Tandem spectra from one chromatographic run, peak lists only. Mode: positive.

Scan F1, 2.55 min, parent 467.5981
| m/z | rel. int. |
|---|---|
| 81.0658 | 163 |
| 84.0789 | 144 |
| 97.0240 | 463 |
| 110.0766 | 163 |
| 112.0477 | 264 |
| 136.0610 | 191 |
| 138.0526 | 159 |
| 152.0554 | 999 |
| 170.0555 | 148 |
| 188.0684 | 165 |
| 204.0891 | 171 |
| 208.0775 | 156 |
| 236.1154 | 137 |
| 315.2173 | 161 |

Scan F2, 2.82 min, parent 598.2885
| m/z | rel. int. |
|---|---|
| 143.0783 | 245 |
| 155.0831 | 211 |
| 171.0762 | 343 |
| 171.1109 | 276 |
| 189.0842 | 880 |
| 284.1611 | 406 |
| 341.1859 | 213 |
| 412.2258 | 274 |
| 413.2245 | 234 |
| 428.2041 | 629 |
| 513.2357 | 997 |
| 513.7401 | 999 |
| 514.2339 | 319 |
| 590.2739 | 195 |

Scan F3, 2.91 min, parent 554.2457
| m/z | rel. int. |
|---|---|
| 136.0727 | 330 |
| 143.0751 | 221 |
| 159.1122 | 999 |
| 169.0596 | 159 |
| 171.0889 | 172 |
| 175.1456 | 144 |
| 182.0796 | 448 |
| 187.1020 | 243 |
| 193.0958 | 207 |
| 215.1419 | 166 |
| 239.1008 | 136 |
| 239.1218 | 164 |
| 267.1079 | 140 |
| 316.1548 | 153 |

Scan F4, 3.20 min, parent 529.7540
| m/z | rel. int. |
|---|---|
| 102.0521 | 193 |
| 130.0853 | 389 |
| 167.0876 | 222 |
| 199.1004 | 199 |
| 215.1391 | 318 |
| 217.1171 | 350 |
| 223.0123 | 231 |
| 235.1453 | 275 |
| 247.1102 | 999 |
| 249.1003 | 196 |
| 263.1414 | 330 |
| 286.1710 | 222 |
| 326.2078 | 280 |
| 520.9155 | 196 |

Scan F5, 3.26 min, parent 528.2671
| m/z | rel. int. |
|---|---|
| 85.0497 | 115 |
| 123.1008 | 120 |
| 146.0582 | 119 |
| 160.0808 | 119 |
| 187.1073 | 199 |
| 195.1157 | 123 |
| 217.1177 | 999 |
| 218.1219 | 249 |
| 224.0911 | 117 |
| 229.1523 | 154 |
| 301.1238 | 149 |
| 362.6771 | 117 |
| 473.7085 | 117 |
| 525.2891 | 117 |

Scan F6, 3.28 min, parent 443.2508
| m/z | rel. int. |
|---|---|
| 102.0525 | 184 |
| 119.0498 | 169 |
| 132.0983 | 174 |
| 155.0529 | 210 |
| 161.9904 | 174 |
| 165.0550 | 191 |
| 182.0793 | 212 |
| 201.1193 | 260 |
| 215.1395 | 999 |
| 216.1393 | 226 |
| 229.1531 | 543 |
| 244.9324 | 179 |
| 332.9477 | 191 |
| 404.2268 | 172 |

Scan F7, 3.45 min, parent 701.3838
| m/z | rel. int. |
|---|---|
| 65.8809 | 145 |
| 120.0800 | 200 |
| 228.1354 | 175 |
| 256.1225 | 483 |
| 329.1965 | 149 |
| 337.1937 | 158 |
| 370.1724 | 290 |
| 371.1537 | 145 |
| 483.2507 | 251 |
| 484.2443 | 169 |
| 484.2843 | 162 |
| 501.2661 | 999 |
| 502.2680 | 193 |
| 602.3035 | 320 |

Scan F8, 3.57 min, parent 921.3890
| m/z | rel. int. |
|---|---|
| 127.0357 | 513 |
| 138.0531 | 999 |
| 205.0920 | 477 |
| 247.1526 | 596 |
| 450.1906 | 477 |
| 490.2568 | 458 |
| 491.2449 | 495 |
| 563.2935 | 605 |
| 575.8032 | 458 |
| 641.7317 | 641 |
| 697.2325 | 559 |
| 754.4177 | 467 |
| 764.3270 | 504 |
| 882.5683 | 467 |

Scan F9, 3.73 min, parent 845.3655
| m/z | rel. int. |
|---|---|
| 230.1093 | 548 |
| 313.1492 | 247 |
| 341.1443 | 765 |
| 442.1902 | 292 |
| 453.1553 | 438 |
| 470.1890 | 999 |
| 471.1900 | 341 |
| 551.2373 | 355 |
| 617.2533 | 215 |
| 618.2481 | 366 |
| 635.2679 | 898 |
| 635.3235 | 220 |
| 636.2681 | 660 |
| 680.2962 | 305 |

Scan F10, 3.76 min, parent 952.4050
| m/z | rel. int. |
|---|---|
| 217.1157 | 746 |
| 218.1183 | 189 |
| 227.2084 | 142 |
| 433.2123 | 173 |
| 439.3448 | 148 |
| 491.2382 | 136 |
| 660.2900 | 179 |
| 661.2851 | 150 |
| 682.2798 | 152 |
| 734.3503 | 136 |
| 736.2967 | 999 |
| 737.3072 | 508 |
| 738.2980 | 146 |
| 952.4005 | 314 |

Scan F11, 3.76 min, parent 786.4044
| m/z | rel. int. |
|---|---|
| 72.9156 | 111 |
| 187.0889 | 95 |
| 194.0978 | 93 |
| 244.1271 | 102 |
| 249.1252 | 109 |
| 277.1158 | 123 |
| 300.1548 | 999 |
| 348.1890 | 95 |
| 374.2303 | 107 |
| 400.1602 | 93 |
| 484.2141 | 92 |
| 493.2405 | 95 |
| 510.2986 | 102 |
| 786.4018 | 102 |

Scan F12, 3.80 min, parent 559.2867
| m/z | rel. int. |
|---|---|
| 120.0776 | 225 |
| 129.1016 | 198 |
| 131.0815 | 148 |
| 143.1158 | 144 |
| 184.0077 | 138 |
| 188.0729 | 163 |
| 205.0955 | 234 |
| 213.0874 | 202 |
| 225.8055 | 138 |
| 227.1037 | 171 |
| 250.1587 | 146 |
| 302.1501 | 999 |
| 303.1469 | 469 |
| 326.1717 | 190 |

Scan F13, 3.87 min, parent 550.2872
| m/z | rel. int. |
|---|---|
| 120.0797 | 999 |
| 121.0806 | 138 |
| 136.0749 | 136 |
| 202.1279 | 157 |
| 206.0639 | 140 |
| 226.1342 | 185 |
| 245.0913 | 153 |
| 279.1685 | 382 |
| 293.1606 | 153 |
| 329.1827 | 191 |
| 374.1808 | 145 |
| 376.1445 | 142 |
| 384.1595 | 145 |
| 421.1505 | 142 |

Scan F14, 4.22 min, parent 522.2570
| m/z | rel. int. |
|---|---|
| 175.0771 | 140 |
| 188.0706 | 206 |
| 203.0628 | 239 |
| 205.1005 | 228 |
| 227.1027 | 365 |
| 228.1032 | 156 |
| 286.1048 | 296 |
| 302.1502 | 999 |
| 303.1540 | 210 |
| 304.1140 | 447 |
| 326.1718 | 137 |
| 399.1881 | 183 |
| 401.2192 | 195 |
| 417.1922 | 162 |

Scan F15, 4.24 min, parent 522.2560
| m/z | rel. int. |
|---|---|
| 115.8955 | 139 |
| 203.0705 | 367 |
| 215.1404 | 200 |
| 227.1037 | 579 |
| 228.1066 | 189 |
| 244.1294 | 137 |
| 286.1026 | 429 |
| 298.1797 | 132 |
| 302.1507 | 999 |
| 303.1507 | 292 |
| 304.1158 | 344 |
| 308.1494 | 135 |
| 326.1683 | 335 |
| 371.1885 | 184 |

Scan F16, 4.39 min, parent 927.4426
| m/z | rel. int. |
|---|---|
| 148.0616 | 147 |
| 155.0777 | 191 |
| 159.1115 | 121 |
| 218.1117 | 175 |
| 283.1860 | 147 |
| 627.3476 | 343 |
| 628.3583 | 145 |
| 634.8666 | 126 |
| 640.2875 | 124 |
| 646.1154 | 163 |
| 888.2766 | 154 |
| 923.0208 | 173 |
| 924.0177 | 128 |
| 927.4485 | 999 |

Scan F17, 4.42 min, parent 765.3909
| m/z | rel. int. |
|---|---|
| 129.0962 | 110 |
| 158.0174 | 60 |
| 226.1526 | 228 |
| 254.1483 | 134 |
| 264.1514 | 65 |
| 302.1515 | 999 |
| 303.1531 | 196 |
| 308.1645 | 69 |
| 377.1956 | 65 |
| 402.2428 | 60 |
| 436.2585 | 82 |
| 437.2559 | 116 |
| 555.2932 | 259 |
| 593.9891 | 61 |

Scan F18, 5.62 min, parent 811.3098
| m/z | rel. int. |
|---|---|
| 122.0266 | 52 |
| 131.0094 | 49 |
| 154.8175 | 45 |
| 173.9870 | 59 |
| 175.0348 | 49 |
| 184.0721 | 74 |
| 207.1121 | 61 |
| 409.1564 | 75 |
| 425.1372 | 999 |
| 426.1396 | 226 |
| 426.8350 | 55 |
| 427.1378 | 155 |
| 428.2983 | 49 |
| 664.9088 | 49 |

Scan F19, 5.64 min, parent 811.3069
| m/z | rel. int. |
|---|---|
| 140.0667 | 24 |
| 141.9433 | 24 |
| 312.9979 | 22 |
| 322.0694 | 22 |
| 375.3736 | 25 |
| 409.1624 | 52 |
| 419.1781 | 21 |
| 420.0740 | 24 |
| 425.1368 | 999 |
| 426.1400 | 203 |
| 427.1351 | 114 |
| 428.1405 | 23 |
| 445.0511 | 24 |
| 450.1904 | 24 |

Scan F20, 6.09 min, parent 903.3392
| m/z | rel. int. |
|---|---|
| 154.9985 | 75 |
| 165.0280 | 77 |
| 437.1940 | 164 |
| 453.1543 | 68 |
| 453.2029 | 90 |
| 489.1373 | 999 |
| 490.1399 | 134 |
| 490.2480 | 100 |
| 491.1344 | 393 |
| 492.1444 | 72 |
| 493.1308 | 74 |
| 507.1498 | 160 |
| 509.1384 | 67 |
| 510.1555 | 79 |

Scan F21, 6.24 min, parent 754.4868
| m/z | rel. int. |
|---|---|
| 129.1077 | 68 |
| 146.9823 | 77 |
| 172.0629 | 72 |
| 184.0762 | 124 |
| 221.1136 | 75 |
| 285.1018 | 69 |
| 357.1413 | 75 |
| 358.2128 | 69 |
| 361.2667 | 72 |
| 437.1940 | 999 |
| 438.1957 | 381 |
| 438.2415 | 71 |
| 446.7599 | 90 |
| 567.1170 | 68 |

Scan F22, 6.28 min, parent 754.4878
| m/z | rel. int. |
|---|---|
| 184.0795 | 297 |
| 277.0345 | 138 |
| 311.1319 | 143 |
| 369.3821 | 112 |
| 385.1459 | 121 |
| 429.1677 | 136 |
| 437.1942 | 999 |
| 438.1950 | 221 |
| 439.1830 | 138 |
| 461.1894 | 138 |
| 480.1641 | 124 |
| 513.8890 | 117 |
| 628.1627 | 188 |
| 654.0269 | 152 |

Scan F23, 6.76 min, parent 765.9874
| m/z | rel. int. |
|---|---|
| 86.0969 | 100 |
| 104.1038 | 259 |
| 105.1102 | 90 |
| 184.0685 | 108 |
| 395.2838 | 100 |
| 438.1927 | 82 |
| 454.3056 | 112 |
| 459.2500 | 129 |
| 497.3589 | 83 |
| 518.3203 | 999 |
| 519.3243 | 319 |
| 627.5373 | 90 |
| 762.5912 | 140 |
| 763.4686 | 98 |

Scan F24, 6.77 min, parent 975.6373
| m/z | rel. int. |
|---|---|
| 104.1036 | 128 |
| 184.0757 | 135 |
| 455.2971 | 166 |
| 459.2467 | 259 |
| 496.3404 | 999 |
| 496.3958 | 112 |
| 496.4288 | 114 |
| 497.3475 | 309 |
| 514.2309 | 109 |
| 518.3199 | 587 |
| 519.3313 | 421 |
| 520.3303 | 114 |
| 605.0569 | 149 |
| 973.4590 | 118 |

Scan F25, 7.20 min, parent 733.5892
| m/z | rel. int. |
|---|---|
| 86.0960 | 69 |
| 91.0365 | 97 |
| 124.9937 | 63 |
| 140.0643 | 125 |
| 184.0728 | 999 |
| 185.0745 | 119 |
| 334.3129 | 75 |
| 337.8660 | 66 |
| 437.2227 | 65 |
| 449.1997 | 71 |
| 455.3337 | 69 |
| 471.1376 | 67 |
| 526.2881 | 169 |
| 715.6233 | 67 |

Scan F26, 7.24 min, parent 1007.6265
| m/z | rel. int. |
|---|---|
| 106.0471 | 151 |
| 216.0642 | 97 |
| 295.8726 | 84 |
| 338.8131 | 95 |
| 341.2684 | 98 |
| 341.3040 | 999 |
| 342.3060 | 330 |
| 480.2989 | 106 |
| 482.3236 | 480 |
| 483.3256 | 219 |
| 526.2916 | 215 |
| 527.2936 | 124 |
| 675.8519 | 103 |
| 714.3106 | 84 |

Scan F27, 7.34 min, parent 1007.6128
| m/z | rel. int. |
|---|---|
| 184.0694 | 161 |
| 461.2663 | 101 |
| 464.3133 | 120 |
| 482.3293 | 374 |
| 482.3825 | 123 |
| 483.3303 | 111 |
| 505.3107 | 169 |
| 524.3750 | 710 |
| 525.3757 | 110 |
| 526.2880 | 999 |
| 527.2949 | 272 |
| 528.2808 | 131 |
| 942.9164 | 93 |
| 1007.6012 | 116 |

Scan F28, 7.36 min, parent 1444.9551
| m/z | rel. int. |
|---|---|
| 221.0838 | 45 |
| 341.2995 | 109 |
| 403.3640 | 48 |
| 416.7884 | 48 |
| 417.0279 | 45 |
| 479.7979 | 45 |
| 482.3232 | 999 |
| 483.3286 | 374 |
| 483.4231 | 45 |
| 504.2992 | 48 |
| 524.3917 | 49 |
| 547.4157 | 45 |
| 963.6368 | 271 |
| 964.6331 | 144 |

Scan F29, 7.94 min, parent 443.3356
| m/z | rel. int. |
|---|---|
| 98.0638 | 101 |
| 135.1143 | 105 |
| 137.0925 | 105 |
| 138.0555 | 93 |
| 142.0666 | 96 |
| 162.9711 | 87 |
| 163.1539 | 87 |
| 171.0188 | 115 |
| 263.0866 | 98 |
| 340.3152 | 87 |
| 385.1928 | 93 |
| 424.3243 | 138 |
| 426.3186 | 88 |
| 443.3324 | 999 |

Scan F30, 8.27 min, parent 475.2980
| m/z | rel. int. |
|---|---|
| 147.1219 | 134 |
| 184.0720 | 313 |
| 185.0742 | 138 |
| 186.9830 | 138 |
| 251.0470 | 999 |
| 252.0499 | 155 |
| 253.0386 | 140 |
| 307.1090 | 602 |
| 308.1146 | 140 |
| 362.1697 | 128 |
| 362.2643 | 154 |
| 363.1685 | 719 |
| 364.1707 | 157 |
| 416.2202 | 130 |

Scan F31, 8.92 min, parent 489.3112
| m/z | rel. int. |
|---|---|
| 94.0638 | 90 |
| 124.0421 | 97 |
| 154.1210 | 71 |
| 193.0690 | 80 |
| 198.0813 | 74 |
| 204.0825 | 71 |
| 215.1243 | 89 |
| 297.2967 | 87 |
| 350.8241 | 88 |
| 396.2255 | 73 |
| 402.9648 | 73 |
| 432.3648 | 85 |
| 487.3759 | 94 |
| 489.3096 | 999 |

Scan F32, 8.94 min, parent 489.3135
| m/z | rel. int. |
|---|---|
| 175.0430 | 93 |
| 175.1114 | 95 |
| 201.0643 | 96 |
| 237.2319 | 92 |
| 240.9449 | 92 |
| 263.2187 | 84 |
| 264.0611 | 93 |
| 373.0972 | 82 |
| 373.1509 | 84 |
| 388.3162 | 98 |
| 401.3266 | 90 |
| 486.2684 | 81 |
| 487.3448 | 155 |
| 489.3118 | 999 |

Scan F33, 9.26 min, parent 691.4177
| m/z | rel. int. |
|---|---|
| 138.0531 | 129 |
| 150.0639 | 131 |
| 184.0708 | 464 |
| 186.0737 | 145 |
| 194.0178 | 145 |
| 255.2400 | 164 |
| 279.1205 | 158 |
| 346.3041 | 173 |
| 418.3323 | 149 |
| 424.8506 | 140 |
| 551.5001 | 147 |
| 662.4624 | 142 |
| 688.4705 | 131 |
| 691.4185 | 999 |

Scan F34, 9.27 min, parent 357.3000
| m/z | rel. int. |
|---|---|
| 84.0735 | 85 |
| 99.0625 | 157 |
| 117.9268 | 88 |
| 124.9948 | 101 |
| 137.1228 | 100 |
| 148.0858 | 111 |
| 183.1378 | 97 |
| 183.9673 | 119 |
| 184.0709 | 999 |
| 187.1572 | 95 |
| 208.2097 | 92 |
| 264.2664 | 381 |
| 265.2669 | 95 |
| 310.3381 | 128 |

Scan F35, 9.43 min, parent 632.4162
| m/z | rel. int. |
|---|---|
| 184.0719 | 213 |
| 205.0839 | 251 |
| 233.0795 | 182 |
| 233.1261 | 230 |
| 251.0919 | 448 |
| 269.1022 | 204 |
| 280.1559 | 185 |
| 293.1772 | 213 |
| 309.1596 | 189 |
| 460.2697 | 189 |
| 570.3794 | 235 |
| 575.3541 | 237 |
| 630.4135 | 218 |
| 632.4149 | 999 |

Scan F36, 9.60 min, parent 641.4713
| m/z | rel. int. |
|---|---|
| 207.1375 | 171 |
| 234.1495 | 473 |
| 241.1063 | 250 |
| 256.1311 | 170 |
| 262.1436 | 202 |
| 274.1468 | 315 |
| 280.1542 | 999 |
| 281.1592 | 211 |
| 302.1394 | 301 |
| 320.1480 | 830 |
| 321.1504 | 232 |
| 339.2886 | 192 |
| 477.3157 | 249 |
| 584.3907 | 264 |

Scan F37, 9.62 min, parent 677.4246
| m/z | rel. int. |
|---|---|
| 233.0848 | 87 |
| 341.3142 | 93 |
| 505.2802 | 185 |
| 507.2858 | 96 |
| 551.3380 | 279 |
| 561.3421 | 129 |
| 565.3058 | 125 |
| 566.3046 | 110 |
| 607.3951 | 181 |
| 617.3995 | 374 |
| 618.4047 | 134 |
| 674.4693 | 205 |
| 675.4664 | 103 |
| 677.4276 | 999 |

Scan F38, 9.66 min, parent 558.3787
| m/z | rel. int. |
|---|---|
| 179.0689 | 355 |
| 190.1198 | 308 |
| 197.0792 | 999 |
| 234.1133 | 173 |
| 236.1270 | 866 |
| 237.1266 | 179 |
| 254.1378 | 740 |
| 255.1389 | 281 |
| 305.1717 | 283 |
| 388.2485 | 201 |
| 446.2492 | 401 |
| 448.2620 | 341 |
| 500.3688 | 602 |
| 558.3746 | 773 |

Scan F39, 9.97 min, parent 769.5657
| m/z | rel. int. |
|---|---|
| 86.0952 | 110 |
| 164.0006 | 78 |
| 184.0722 | 999 |
| 611.4708 | 83 |
| 625.5266 | 90 |
| 627.5372 | 179 |
| 628.5336 | 139 |
| 721.4862 | 98 |
| 756.5717 | 145 |
| 758.5657 | 406 |
| 759.5833 | 220 |
| 760.5754 | 85 |
| 766.5385 | 100 |
| 767.5658 | 170 |

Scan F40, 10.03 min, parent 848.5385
| m/z | rel. int. |
|---|---|
| 146.9772 | 338 |
| 184.0718 | 999 |
| 186.0706 | 234 |
| 250.2545 | 182 |
| 261.0780 | 229 |
| 297.0982 | 358 |
| 488.4794 | 231 |
| 661.6154 | 380 |
| 721.4821 | 251 |
| 780.5479 | 487 |
| 781.5570 | 254 |
| 782.5805 | 520 |
| 845.6121 | 420 |
| 846.6122 | 659 |

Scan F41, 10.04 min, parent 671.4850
| m/z | rel. int. |
|---|---|
| 119.0851 | 243 |
| 189.0927 | 139 |
| 221.1604 | 160 |
| 224.2099 | 151 |
| 226.9896 | 143 |
| 239.0873 | 187 |
| 279.0851 | 211 |
| 279.2253 | 137 |
| 297.0992 | 280 |
| 336.1468 | 155 |
| 353.1544 | 226 |
| 389.2304 | 162 |
| 409.2314 | 334 |
| 671.4812 | 999 |

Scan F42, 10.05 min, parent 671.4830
| m/z | rel. int. |
|---|---|
| 175.1402 | 154 |
| 187.0725 | 221 |
| 207.0969 | 150 |
| 233.0823 | 263 |
| 237.0744 | 257 |
| 239.0905 | 321 |
| 257.0977 | 142 |
| 279.0849 | 475 |
| 293.2182 | 142 |
| 311.2558 | 152 |
| 340.2854 | 249 |
| 353.1548 | 183 |
| 368.1994 | 168 |
| 671.4830 | 999 |

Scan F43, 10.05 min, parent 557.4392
| m/z | rel. int. |
|---|---|
| 108.0814 | 127 |
| 148.0735 | 103 |
| 149.0572 | 112 |
| 235.1268 | 112 |
| 262.2486 | 117 |
| 267.2783 | 115 |
| 308.2924 | 105 |
| 443.2326 | 124 |
| 517.4183 | 94 |
| 518.3580 | 96 |
| 526.5605 | 94 |
| 554.5663 | 152 |
| 555.4088 | 107 |
| 557.4406 | 999 |

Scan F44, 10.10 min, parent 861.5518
| m/z | rel. int. |
|---|---|
| 415.1759 | 999 |
| 471.2390 | 830 |
| 472.2462 | 171 |
| 527.3011 | 755 |
| 528.3009 | 396 |
| 563.2241 | 354 |
| 564.2363 | 188 |
| 581.2357 | 468 |
| 582.2384 | 138 |
| 619.2913 | 167 |
| 637.2976 | 151 |
| 675.3554 | 271 |
| 731.4179 | 205 |
| 732.4191 | 213 |

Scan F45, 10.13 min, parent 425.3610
| m/z | rel. int. |
|---|---|
| 95.0771 | 62 |
| 121.1021 | 57 |
| 133.0841 | 60 |
| 157.0174 | 47 |
| 172.1049 | 49 |
| 184.0784 | 56 |
| 190.1116 | 53 |
| 221.2322 | 47 |
| 301.0969 | 50 |
| 321.7670 | 66 |
| 349.1515 | 68 |
| 403.2293 | 58 |
| 423.3039 | 70 |
| 425.3601 | 999 |

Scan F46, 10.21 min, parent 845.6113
| m/z | rel. int. |
|---|---|
| 146.9811 | 355 |
| 174.1030 | 145 |
| 184.0717 | 999 |
| 279.0834 | 246 |
| 297.0997 | 275 |
| 299.1028 | 160 |
| 433.2796 | 147 |
| 659.5996 | 190 |
| 721.4893 | 223 |
| 780.5554 | 501 |
| 781.5551 | 199 |
| 782.5836 | 147 |
| 842.5193 | 175 |
| 845.6113 | 688 |

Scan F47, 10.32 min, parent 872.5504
| m/z | rel. int. |
|---|---|
| 86.0942 | 160 |
| 101.0589 | 142 |
| 158.1025 | 181 |
| 184.0722 | 209 |
| 209.0107 | 147 |
| 283.9976 | 213 |
| 286.1406 | 172 |
| 337.1431 | 170 |
| 380.2072 | 147 |
| 391.1951 | 417 |
| 420.2615 | 167 |
| 752.5132 | 142 |
| 792.5726 | 170 |
| 872.5488 | 999 |

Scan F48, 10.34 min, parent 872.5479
| m/z | rel. int. |
|---|---|
| 184.0732 | 393 |
| 212.1228 | 212 |
| 268.0012 | 218 |
| 279.0791 | 191 |
| 296.0910 | 267 |
| 372.1801 | 240 |
| 390.1912 | 243 |
| 391.1961 | 206 |
| 484.8528 | 234 |
| 689.6325 | 323 |
| 767.8525 | 197 |
| 806.5655 | 203 |
| 813.5514 | 384 |
| 872.5496 | 999 |

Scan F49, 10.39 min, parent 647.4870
| m/z | rel. int. |
|---|---|
| 101.0670 | 109 |
| 133.0955 | 120 |
| 151.1447 | 136 |
| 252.1342 | 118 |
| 252.2684 | 227 |
| 264.2688 | 588 |
| 282.2814 | 149 |
| 333.1974 | 222 |
| 336.2171 | 116 |
| 363.1787 | 126 |
| 475.3460 | 123 |
| 537.3795 | 161 |
| 584.6382 | 124 |
| 647.4828 | 999 |

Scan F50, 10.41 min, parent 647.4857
| m/z | rel. int. |
|---|---|
| 155.1742 | 77 |
| 184.0715 | 72 |
| 249.0813 | 81 |
| 252.2741 | 73 |
| 262.1458 | 70 |
| 264.2679 | 345 |
| 282.2807 | 111 |
| 333.2057 | 78 |
| 335.2204 | 129 |
| 537.3870 | 80 |
| 623.2943 | 77 |
| 644.4562 | 71 |
| 645.4695 | 220 |
| 647.4846 | 999 |

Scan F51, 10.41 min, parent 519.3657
| m/z | rel. int. |
|---|---|
| 98.0775 | 147 |
| 186.1196 | 151 |
| 194.9998 | 127 |
| 251.0426 | 142 |
| 269.9925 | 127 |
| 270.3322 | 200 |
| 297.1185 | 138 |
| 363.1702 | 345 |
| 407.2383 | 545 |
| 408.2474 | 151 |
| 420.2328 | 174 |
| 424.3955 | 129 |
| 517.3621 | 200 |
| 519.3695 | 999 |

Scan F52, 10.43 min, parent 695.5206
| m/z | rel. int. |
|---|---|
| 256.1345 | 141 |
| 257.1349 | 123 |
| 258.1482 | 64 |
| 274.1440 | 140 |
| 275.1475 | 93 |
| 282.2803 | 56 |
| 284.1281 | 92 |
| 292.1516 | 65 |
| 302.1387 | 259 |
| 320.1494 | 999 |
| 321.1514 | 218 |
| 322.1541 | 57 |
| 376.2129 | 144 |
| 394.2217 | 69 |

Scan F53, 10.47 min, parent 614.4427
| m/z | rel. int. |
|---|---|
| 89.0542 | 100 |
| 109.0637 | 108 |
| 181.0483 | 119 |
| 210.0732 | 122 |
| 239.0925 | 138 |
| 242.9432 | 122 |
| 255.1159 | 98 |
| 277.1250 | 173 |
| 391.3121 | 114 |
| 426.4267 | 100 |
| 502.3119 | 205 |
| 503.3127 | 124 |
| 503.3390 | 141 |
| 614.4384 | 999 |

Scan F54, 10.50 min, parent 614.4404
| m/z | rel. int. |
|---|---|
| 80.9425 | 30 |
| 133.0863 | 43 |
| 137.0857 | 30 |
| 139.1087 | 29 |
| 181.0496 | 31 |
| 239.0883 | 41 |
| 274.1934 | 31 |
| 316.1045 | 35 |
| 333.2059 | 32 |
| 390.1895 | 98 |
| 502.3161 | 267 |
| 502.3896 | 30 |
| 503.3162 | 138 |
| 614.4398 | 999 |

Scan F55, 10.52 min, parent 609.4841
| m/z | rel. int. |
|---|---|
| 135.0762 | 143 |
| 147.1159 | 211 |
| 174.1261 | 353 |
| 176.1417 | 132 |
| 202.1207 | 268 |
| 204.1389 | 918 |
| 205.1422 | 161 |
| 248.1262 | 114 |
| 250.1401 | 170 |
| 266.1402 | 186 |
| 276.1235 | 999 |
| 294.1322 | 139 |
| 310.3069 | 139 |
| 502.3013 | 110 |

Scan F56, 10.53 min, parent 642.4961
| m/z | rel. int. |
|---|---|
| 133.0817 | 182 |
| 163.0749 | 162 |
| 181.0518 | 315 |
| 207.0647 | 251 |
| 209.0809 | 313 |
| 225.2118 | 125 |
| 229.1397 | 123 |
| 235.0641 | 251 |
| 253.0692 | 999 |
| 254.0778 | 238 |
| 313.2776 | 170 |
| 507.4052 | 177 |
| 513.3220 | 131 |
| 640.4575 | 181 |

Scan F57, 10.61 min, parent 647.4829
| m/z | rel. int. |
|---|---|
| 135.1168 | 81 |
| 145.0991 | 71 |
| 240.2331 | 67 |
| 264.2680 | 216 |
| 314.2695 | 164 |
| 333.2033 | 112 |
| 335.2224 | 220 |
| 391.2430 | 72 |
| 393.2640 | 71 |
| 493.3656 | 79 |
| 535.3214 | 203 |
| 644.4752 | 68 |
| 645.4697 | 999 |
| 647.4797 | 472 |

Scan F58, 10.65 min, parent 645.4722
| m/z | rel. int. |
|---|---|
| 99.0795 | 180 |
| 109.0635 | 146 |
| 133.0864 | 225 |
| 151.0935 | 157 |
| 170.8398 | 155 |
| 181.0458 | 246 |
| 207.0636 | 307 |
| 253.0694 | 234 |
| 368.2747 | 159 |
| 389.2284 | 255 |
| 391.2433 | 216 |
| 535.3137 | 237 |
| 643.6102 | 250 |
| 645.4742 | 999 |

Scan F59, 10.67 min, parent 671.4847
| m/z | rel. int. |
|---|---|
| 119.0836 | 120 |
| 155.1046 | 73 |
| 279.1422 | 84 |
| 335.2214 | 84 |
| 340.2889 | 71 |
| 377.3554 | 74 |
| 389.2309 | 74 |
| 494.3918 | 106 |
| 533.3757 | 91 |
| 632.4335 | 73 |
| 667.5925 | 92 |
| 668.6098 | 84 |
| 669.4340 | 76 |
| 671.4825 | 999 |

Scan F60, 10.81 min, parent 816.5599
| m/z | rel. int. |
|---|---|
| 184.0724 | 999 |
| 242.1284 | 144 |
| 264.2630 | 173 |
| 283.1130 | 139 |
| 287.0886 | 161 |
| 305.1023 | 290 |
| 323.1111 | 381 |
| 397.1873 | 227 |
| 701.7913 | 137 |
| 753.5477 | 189 |
| 759.4993 | 211 |
| 813.5470 | 436 |
| 814.5427 | 218 |
| 816.5588 | 357 |

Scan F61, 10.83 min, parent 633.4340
| m/z | rel. int. |
|---|---|
| 124.0469 | 162 |
| 184.0756 | 171 |
| 241.0752 | 209 |
| 242.1969 | 158 |
| 251.1350 | 189 |
| 403.2415 | 169 |
| 409.1819 | 187 |
| 412.3496 | 162 |
| 521.3126 | 367 |
| 522.3181 | 151 |
| 523.3128 | 248 |
| 630.4903 | 173 |
| 631.5031 | 185 |
| 633.4349 | 999 |

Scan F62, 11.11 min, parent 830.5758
| m/z | rel. int. |
|---|---|
| 166.0911 | 89 |
| 184.0732 | 143 |
| 206.0640 | 89 |
| 295.1172 | 250 |
| 334.1618 | 117 |
| 337.1310 | 108 |
| 347.1813 | 109 |
| 467.2613 | 108 |
| 645.4929 | 91 |
| 768.5497 | 112 |
| 769.5792 | 88 |
| 770.5549 | 182 |
| 828.5607 | 330 |
| 830.5764 | 999 |

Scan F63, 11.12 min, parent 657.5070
| m/z | rel. int. |
|---|---|
| 149.1326 | 130 |
| 163.0726 | 133 |
| 247.2465 | 126 |
| 292.2119 | 126 |
| 318.3063 | 164 |
| 319.2291 | 126 |
| 343.3105 | 133 |
| 566.0381 | 177 |
| 588.5226 | 202 |
| 589.5376 | 151 |
| 591.4877 | 130 |
| 603.4111 | 139 |
| 655.4902 | 648 |
| 657.5107 | 999 |

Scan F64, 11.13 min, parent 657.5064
| m/z | rel. int. |
|---|---|
| 152.0035 | 135 |
| 176.0649 | 116 |
| 195.0574 | 117 |
| 323.2978 | 105 |
| 339.2926 | 124 |
| 413.2935 | 171 |
| 420.3511 | 114 |
| 453.5455 | 103 |
| 588.5300 | 203 |
| 588.6045 | 108 |
| 590.5545 | 107 |
| 600.5087 | 107 |
| 655.4858 | 583 |
| 657.5071 | 999 |

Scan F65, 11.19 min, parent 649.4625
| m/z | rel. int. |
|---|---|
| 195.0640 | 121 |
| 213.0755 | 402 |
| 214.0801 | 77 |
| 250.2485 | 62 |
| 264.2653 | 219 |
| 423.1954 | 63 |
| 477.3197 | 87 |
| 478.3224 | 68 |
| 535.3248 | 226 |
| 537.3426 | 119 |
| 589.4447 | 217 |
| 590.4459 | 152 |
| 647.4487 | 895 |
| 649.4616 | 999 |

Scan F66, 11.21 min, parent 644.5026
| m/z | rel. int. |
|---|---|
| 180.0746 | 148 |
| 181.0472 | 296 |
| 193.0438 | 212 |
| 195.0642 | 174 |
| 207.0654 | 198 |
| 211.0592 | 449 |
| 212.0610 | 195 |
| 213.0727 | 999 |
| 231.0860 | 135 |
| 253.0686 | 161 |
| 264.2682 | 288 |
| 309.1346 | 193 |
| 391.2831 | 143 |
| 423.1911 | 191 |

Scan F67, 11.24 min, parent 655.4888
| m/z | rel. int. |
|---|---|
| 117.0901 | 81 |
| 135.0743 | 96 |
| 147.1117 | 84 |
| 177.1578 | 91 |
| 255.9697 | 84 |
| 265.2176 | 92 |
| 319.2190 | 122 |
| 323.2928 | 84 |
| 335.2519 | 184 |
| 340.2901 | 110 |
| 345.3080 | 92 |
| 370.2557 | 84 |
| 588.5294 | 206 |
| 655.4866 | 999 |

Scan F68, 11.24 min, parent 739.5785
| m/z | rel. int. |
|---|---|
| 181.0441 | 128 |
| 205.0825 | 166 |
| 233.0798 | 178 |
| 251.0908 | 581 |
| 252.0954 | 120 |
| 269.1015 | 999 |
| 290.1370 | 228 |
| 306.1245 | 126 |
| 308.1461 | 748 |
| 309.1453 | 104 |
| 326.1601 | 127 |
| 381.2232 | 124 |
| 404.2058 | 130 |
| 739.5749 | 105 |

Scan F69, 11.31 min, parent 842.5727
| m/z | rel. int. |
|---|---|
| 184.0750 | 112 |
| 205.1089 | 117 |
| 251.0900 | 122 |
| 266.2816 | 107 |
| 284.1700 | 120 |
| 318.1721 | 122 |
| 346.1685 | 168 |
| 347.1735 | 112 |
| 364.1782 | 222 |
| 365.1758 | 108 |
| 615.4911 | 115 |
| 781.5648 | 134 |
| 782.5647 | 186 |
| 842.5714 | 999 |

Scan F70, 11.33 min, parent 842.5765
| m/z | rel. int. |
|---|---|
| 125.0717 | 128 |
| 184.0780 | 144 |
| 226.9512 | 136 |
| 269.1005 | 120 |
| 279.0865 | 154 |
| 346.1621 | 188 |
| 731.4888 | 138 |
| 763.0751 | 148 |
| 781.5503 | 146 |
| 784.5595 | 128 |
| 803.5462 | 124 |
| 839.6484 | 148 |
| 840.6118 | 144 |
| 842.5747 | 999 |

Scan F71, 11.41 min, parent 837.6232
| m/z | rel. int. |
|---|---|
| 95.0830 | 110 |
| 101.0711 | 184 |
| 184.0762 | 121 |
| 216.9280 | 234 |
| 327.1416 | 114 |
| 346.1649 | 999 |
| 347.1726 | 190 |
| 364.1765 | 589 |
| 365.1789 | 122 |
| 476.2940 | 200 |
| 477.3095 | 152 |
| 780.5514 | 220 |
| 782.5685 | 271 |
| 834.5419 | 136 |

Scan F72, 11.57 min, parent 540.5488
| m/z | rel. int. |
|---|---|
| 89.0558 | 173 |
| 97.1054 | 224 |
| 147.0111 | 185 |
| 152.0011 | 146 |
| 264.2905 | 149 |
| 282.2813 | 234 |
| 283.0607 | 156 |
| 300.0604 | 210 |
| 341.1774 | 151 |
| 363.3096 | 139 |
| 386.7274 | 139 |
| 417.0970 | 146 |
| 522.1456 | 136 |
| 540.5513 | 999 |

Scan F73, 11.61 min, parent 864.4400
| m/z | rel. int. |
|---|---|
| 114.8730 | 238 |
| 119.0813 | 331 |
| 138.0043 | 284 |
| 175.1618 | 235 |
| 216.9218 | 256 |
| 320.1351 | 238 |
| 428.2548 | 267 |
| 440.2802 | 245 |
| 517.3250 | 235 |
| 639.4388 | 228 |
| 671.0251 | 249 |
| 861.5668 | 402 |
| 862.6116 | 348 |
| 864.4395 | 999 |

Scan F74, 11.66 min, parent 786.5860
| m/z | rel. int. |
|---|---|
| 107.0436 | 57 |
| 125.0002 | 69 |
| 184.0704 | 999 |
| 185.0739 | 101 |
| 186.0668 | 57 |
| 204.1322 | 57 |
| 209.0839 | 59 |
| 563.2214 | 58 |
| 576.5159 | 57 |
| 577.5046 | 77 |
| 649.5023 | 70 |
| 723.4954 | 57 |
| 725.4967 | 57 |
| 784.5750 | 111 |

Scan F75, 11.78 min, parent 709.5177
| m/z | rel. int. |
|---|---|
| 80.0739 | 93 |
| 102.0708 | 104 |
| 123.0877 | 91 |
| 124.0853 | 999 |
| 216.1289 | 105 |
| 363.2311 | 97 |
| 457.3814 | 97 |
| 531.4011 | 93 |
| 575.4584 | 126 |
| 639.4937 | 94 |
| 641.5103 | 93 |
| 706.5255 | 105 |
| 707.4446 | 101 |
| 707.5222 | 123 |

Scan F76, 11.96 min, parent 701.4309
| m/z | rel. int. |
|---|---|
| 110.0704 | 67 |
| 121.0975 | 66 |
| 184.0713 | 387 |
| 313.2725 | 67 |
| 322.2301 | 78 |
| 337.2653 | 77 |
| 355.0667 | 79 |
| 576.5052 | 80 |
| 631.4918 | 95 |
| 632.9546 | 65 |
| 645.3692 | 999 |
| 646.3747 | 323 |
| 647.3721 | 82 |
| 699.5598 | 69 |

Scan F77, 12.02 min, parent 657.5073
| m/z | rel. int. |
|---|---|
| 101.0573 | 129 |
| 104.0082 | 109 |
| 216.1352 | 100 |
| 280.2256 | 114 |
| 284.0036 | 101 |
| 284.1209 | 116 |
| 319.2212 | 103 |
| 375.2468 | 100 |
| 375.2569 | 164 |
| 383.2574 | 103 |
| 549.3563 | 133 |
| 560.5011 | 96 |
| 655.4836 | 131 |
| 657.5063 | 999 |

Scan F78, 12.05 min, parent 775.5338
| m/z | rel. int. |
|---|---|
| 87.0414 | 145 |
| 111.0845 | 141 |
| 163.1109 | 178 |
| 184.0134 | 150 |
| 184.0706 | 364 |
| 205.0866 | 147 |
| 249.1384 | 158 |
| 267.0826 | 561 |
| 267.1263 | 139 |
| 285.0898 | 219 |
| 288.1420 | 204 |
| 605.3973 | 139 |
| 721.4675 | 204 |
| 775.5367 | 999 |

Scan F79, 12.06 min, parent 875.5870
| m/z | rel. int. |
|---|---|
| 86.0963 | 139 |
| 137.1277 | 137 |
| 146.9787 | 167 |
| 323.1150 | 210 |
| 325.1099 | 141 |
| 397.2008 | 143 |
| 426.9807 | 135 |
| 679.4970 | 150 |
| 806.5672 | 139 |
| 808.5773 | 158 |
| 809.5884 | 145 |
| 872.6231 | 404 |
| 873.6243 | 308 |
| 875.5806 | 999 |

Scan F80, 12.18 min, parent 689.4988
| m/z | rel. int. |
|---|---|
| 112.0801 | 136 |
| 168.0327 | 149 |
| 198.1466 | 136 |
| 263.2424 | 164 |
| 315.2931 | 149 |
| 327.9949 | 414 |
| 353.2725 | 193 |
| 465.2429 | 173 |
| 577.3738 | 348 |
| 578.3708 | 129 |
| 585.6498 | 147 |
| 630.4541 | 134 |
| 686.4316 | 182 |
| 689.4980 | 999 |

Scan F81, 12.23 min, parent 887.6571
| m/z | rel. int. |
|---|---|
| 155.0848 | 110 |
| 262.0842 | 107 |
| 273.1828 | 95 |
| 325.0931 | 100 |
| 358.9911 | 95 |
| 363.2862 | 90 |
| 468.4828 | 92 |
| 642.5667 | 99 |
| 659.5069 | 97 |
| 769.4947 | 100 |
| 819.5358 | 99 |
| 822.6404 | 89 |
| 836.6392 | 90 |
| 887.6547 | 999 |

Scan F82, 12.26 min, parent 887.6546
| m/z | rel. int. |
|---|---|
| 125.0961 | 124 |
| 173.1467 | 124 |
| 265.1574 | 135 |
| 283.0187 | 116 |
| 289.0703 | 116 |
| 326.1673 | 118 |
| 519.3516 | 122 |
| 575.4934 | 142 |
| 769.4689 | 113 |
| 822.6415 | 118 |
| 828.5078 | 144 |
| 868.5578 | 116 |
| 884.6284 | 126 |
| 887.6584 | 999 |

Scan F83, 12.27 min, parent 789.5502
| m/z | rel. int. |
|---|---|
| 164.0077 | 128 |
| 167.9833 | 86 |
| 184.0733 | 676 |
| 235.0939 | 89 |
| 279.0849 | 175 |
| 281.0841 | 95 |
| 605.5591 | 151 |
| 617.2458 | 86 |
| 627.5327 | 108 |
| 649.5238 | 151 |
| 650.5095 | 172 |
| 786.5878 | 237 |
| 787.5910 | 407 |
| 789.5524 | 999 |

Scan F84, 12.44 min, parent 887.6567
| m/z | rel. int. |
|---|---|
| 121.1040 | 157 |
| 189.8727 | 199 |
| 226.9521 | 146 |
| 280.0941 | 139 |
| 283.9891 | 157 |
| 308.0727 | 172 |
| 323.1154 | 148 |
| 328.1625 | 141 |
| 738.5423 | 143 |
| 743.4719 | 146 |
| 822.6470 | 203 |
| 884.6119 | 576 |
| 885.6213 | 267 |
| 887.6542 | 999 |

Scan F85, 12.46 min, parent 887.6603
| m/z | rel. int. |
|---|---|
| 124.1049 | 157 |
| 215.1519 | 175 |
| 263.9141 | 162 |
| 279.0919 | 160 |
| 281.1006 | 175 |
| 283.0187 | 157 |
| 307.0784 | 270 |
| 705.4383 | 180 |
| 822.6568 | 263 |
| 822.6761 | 252 |
| 824.5347 | 175 |
| 884.6232 | 373 |
| 885.6270 | 435 |
| 887.6647 | 999 |

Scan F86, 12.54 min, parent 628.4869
| m/z | rel. int. |
|---|---|
| 90.9722 | 185 |
| 107.9618 | 146 |
| 109.0946 | 141 |
| 159.1167 | 132 |
| 264.2813 | 160 |
| 338.2616 | 135 |
| 347.0115 | 149 |
| 355.1010 | 152 |
| 378.0289 | 144 |
| 515.4682 | 152 |
| 560.5030 | 999 |
| 560.5772 | 243 |
| 561.5134 | 635 |
| 626.6848 | 279 |

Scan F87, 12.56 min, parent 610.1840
| m/z | rel. int. |
|---|---|
| 149.0443 | 151 |
| 221.0856 | 347 |
| 239.0930 | 365 |
| 264.2730 | 122 |
| 266.9979 | 170 |
| 267.9896 | 108 |
| 281.0524 | 179 |
| 285.0110 | 341 |
| 299.0613 | 429 |
| 355.0690 | 999 |
| 356.0714 | 165 |
| 357.0648 | 201 |
| 415.0399 | 128 |
| 418.9886 | 192 |

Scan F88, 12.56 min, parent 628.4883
| m/z | rel. int. |
|---|---|
| 90.9756 | 71 |
| 151.1518 | 59 |
| 178.9065 | 56 |
| 314.2898 | 55 |
| 339.2852 | 65 |
| 372.3524 | 57 |
| 560.5016 | 999 |
| 560.6353 | 71 |
| 561.5085 | 298 |
| 561.6194 | 62 |
| 562.5044 | 174 |
| 626.4821 | 55 |
| 626.6447 | 61 |
| 626.6845 | 62 |

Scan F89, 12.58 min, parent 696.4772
| m/z | rel. int. |
|---|---|
| 117.0930 | 77 |
| 158.9587 | 80 |
| 236.0641 | 79 |
| 239.9035 | 71 |
| 259.1935 | 82 |
| 312.2882 | 68 |
| 409.4037 | 82 |
| 475.2724 | 82 |
| 553.3460 | 65 |
| 560.5039 | 999 |
| 561.5012 | 434 |
| 562.5167 | 113 |
| 639.4984 | 71 |
| 694.6261 | 188 |

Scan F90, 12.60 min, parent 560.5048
| m/z | rel. int. |
|---|---|
| 191.0178 | 34 |
| 202.1232 | 27 |
| 268.2786 | 29 |
| 276.2820 | 27 |
| 287.1349 | 35 |
| 369.1318 | 28 |
| 371.2277 | 27 |
| 414.9139 | 28 |
| 416.1457 | 29 |
| 542.5898 | 30 |
| 557.5847 | 55 |
| 558.4412 | 31 |
| 558.5753 | 45 |
| 560.5059 | 999 |

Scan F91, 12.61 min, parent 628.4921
| m/z | rel. int. |
|---|---|
| 158.9618 | 39 |
| 267.3027 | 37 |
| 284.2689 | 36 |
| 313.2731 | 85 |
| 314.2780 | 38 |
| 323.0030 | 43 |
| 481.4131 | 48 |
| 560.4268 | 37 |
| 560.5037 | 999 |
| 561.5056 | 463 |
| 562.5074 | 109 |
| 563.5022 | 50 |
| 626.5295 | 37 |
| 626.6024 | 38 |

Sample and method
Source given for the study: Homo sapiens
Mass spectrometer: maXis
Preparation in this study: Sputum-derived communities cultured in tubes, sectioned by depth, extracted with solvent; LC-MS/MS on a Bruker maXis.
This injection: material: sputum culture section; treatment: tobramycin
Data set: 3D WinCF Tubes
Tags: cystic fibrosis
